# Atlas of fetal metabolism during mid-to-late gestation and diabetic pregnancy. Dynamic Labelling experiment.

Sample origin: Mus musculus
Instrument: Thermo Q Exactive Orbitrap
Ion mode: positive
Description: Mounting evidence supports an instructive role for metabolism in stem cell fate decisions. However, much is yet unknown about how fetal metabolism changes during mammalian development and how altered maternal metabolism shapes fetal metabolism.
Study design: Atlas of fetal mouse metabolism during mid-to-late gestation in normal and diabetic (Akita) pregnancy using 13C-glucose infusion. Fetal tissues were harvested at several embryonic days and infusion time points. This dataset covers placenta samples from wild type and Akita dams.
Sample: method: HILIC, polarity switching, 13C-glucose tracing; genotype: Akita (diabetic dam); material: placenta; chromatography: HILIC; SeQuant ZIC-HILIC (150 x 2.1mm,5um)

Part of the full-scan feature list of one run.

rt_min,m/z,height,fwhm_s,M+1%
20.98,216.953,6.8e3,262,-
20.98,115.086,3.4e3,19,-
20.98,168.101,2.7e3,68,-
21.04,260.942,5.9e3,236,-
21.04,97.040,5.1e3,262,-
21.04,99.081,3.2e3,75,-
21.04,223.095,3.1e3,33,-
21.04,786.780,3.0e3,46,-
21.04,367.910,2.8e3,75,-
21.04,256.058,2.7e3,23,-
21.09,212.081,2.0e4,305,-
21.09,126.055,4.5e3,269,-
21.09,314.178,3.6e3,53,-
21.09,183.138,3.3e3,140,-
21.09,85.040,2.9e3,29,-
21.09,313.932,2.5e3,26,-
21.14,461.137,3.6e3,69,-
21.14,691.791,3.4e3,36,-
21.14,166.086,3.1e3,26,-
21.14,206.024,2.6e3,33,-
21.20,121.027,4.3e3,308,-
21.25,252.048,1.2e4,468,-
21.25,494.847,1.1e4,338,25
21.25,178.968,7.1e3,269,-
21.25,108.044,4.2e3,115,-
21.25,187.096,3.4e3,220,-
21.25,240.170,3.1e3,29,-
21.25,159.065,2.9e3,55,-
21.25,220.132,2.8e3,36,-
21.25,275.977,2.6e3,26,-
21.31,212.078,1.0e4,193,-
21.31,212.062,7.1e3,52,-
21.31,212.122,3.8e3,23,-
21.31,656.249,3.7e3,92,-
21.31,149.096,3.0e3,36,-
21.42,112.076,8.0e3,299,-
21.42,212.075,6.9e3,137,-
21.42,156.002,6.3e3,216,-
21.42,810.738,5.8e3,318,-
21.42,143.070,4.2e3,515,-
